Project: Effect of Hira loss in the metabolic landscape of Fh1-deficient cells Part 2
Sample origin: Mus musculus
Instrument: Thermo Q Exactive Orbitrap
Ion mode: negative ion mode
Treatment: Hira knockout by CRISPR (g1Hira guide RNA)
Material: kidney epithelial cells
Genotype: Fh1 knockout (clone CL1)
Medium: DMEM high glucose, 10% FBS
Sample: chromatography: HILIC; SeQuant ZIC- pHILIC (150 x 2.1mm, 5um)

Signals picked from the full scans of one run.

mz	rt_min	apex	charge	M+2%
306.989	12.03	2.9e5	-	-
328.938	12.03	1.4e5	-	-
167.002	12.03	1.2e5	-	-
260.089	12.06	1.0e6	1	-
191.020	12.06	8.8e5	1	-
233.078	12.06	8.6e5	1	-
448.005	12.06	2.5e5	-	-
195.051	12.06	2.1e5	-	-
184.061	12.06	1.2e5	-	-
266.088	12.06	1.2e5	-	-
90.971	12.06	1.2e5	-	-
409.177	12.06	1.1e5	-	-
219.167	12.06	1.1e5	-	-
119.035	12.06	9.4e4	-	-
347.040	12.08	6.7e5	1	-
140.012	12.08	4.2e5	-	-
100.986	12.08	2.6e5	-	-
172.025	12.08	1.5e5	-	-
529.122	12.08	1.4e5	-	-
219.187	12.08	1.2e5	-	-
259.022	12.10	3.3e5	-	-
200.986	12.12	7.4e5	-	-
231.027	12.12	5.2e5	-	-
266.968	12.12	3.2e5	-	-
424.966	12.12	2.9e5	-	-
329.005	12.12	2.3e5	-	-
494.000	12.14	3.8e5	-	-
431.036	12.14	3.2e5	-	-
529.013	12.14	1.5e5	-	-
191.129	12.14	1.2e5	-	-
298.046	12.16	4.0e5	-	-
621.976	12.16	3.2e5	-	-
591.977	12.16	3.0e5	-	-
141.092	12.16	2.3e5	-	-
127.076	12.16	2.0e5	-	-
112.999	12.16	1.9e5	-	-
194.980	12.16	1.5e5	-	-
194.971	12.16	1.4e5	-	-
684.832	12.18	9.3e5	-	-
216.928	12.18	9.0e5	-	-
514.824	12.18	2.1e5	-	-
280.035	12.18	2.0e5	-	-
523.999	12.20	8.0e5	-	-
132.946	12.20	4.4e5	-	-
392.905	12.20	3.9e5	-	-
406.035	12.20	3.3e5	-	-
742.332	12.20	3.0e5	-	-
791.322	12.20	2.9e5	-	-
219.062	12.20	2.9e5	-	-
880.785	12.20	2.7e5	-	-
490.881	12.20	1.8e5	-	-
475.990	12.20	1.1e5	-	-
73.233	12.20	1.1e5	-	-
398.886	12.20	9.8e4	-	-
98.025	12.22	8.9e5	-	-
78.952	12.22	1.1e5	-	-
134.943	12.22	1.0e5	-	-
889.300	12.22	9.5e4	-	-
79.965	12.22	9.4e4	-	-
314.906	12.24	1.2e6	-	-
334.880	12.24	1.1e6	-	-
404.054	12.24	1.1e6	-	-
174.947	12.24	1.0e6	-	-
308.057	12.24	8.8e5	-	-
194.972	12.24	4.1e5	-	-
236.903	12.24	4.0e5	-	-
840.310	12.24	3.9e5	-	-
194.873	12.24	3.0e5	-	-
176.958	12.24	2.0e5	-	-
412.869	12.24	1.8e5	-	-
502.031	12.24	1.8e5	-	-
176.872	12.24	1.8e5	-	-
96.995	12.26	6.1e5	-	-
80.965	12.26	4.0e5	-	-
134.061	12.26	3.4e5	-	-
221.060	12.26	2.7e5	-	-
96.963	12.26	2.6e5	-	-
246.073	12.26	2.4e5	-	-
194.912	12.26	1.6e5	-	-
80.963	12.26	1.5e5	-	-
194.966	12.26	1.3e5	-	-
322.045	12.28	2.7e5	-	-
194.916	12.28	1.5e5	-	-
158.082	12.28	1.3e5	-	-
782.809	12.30	6.5e5	-	-
130.051	12.30	2.1e5	-	-
207.103	12.30	1.8e5	-	-
113.036	12.30	1.2e5	-	-
198.918	12.33	2.6e5	-	-
405.057	12.33	1.3e5	-	-
191.129	12.35	1.3e5	-	-
183.082	12.35	1.2e5	-	-
230.991	12.37	6.7e5	-	-
88.004	12.37	2.6e5	-	-
118.952	12.37	2.0e5	-	-
505.988	12.37	1.4e5	-	-
415.846	12.37	1.3e5	-	-
114.999	12.39	1.1e6	-	-
203.067	12.39	5.4e5	-	-
114.997	12.39	4.2e5	-	-
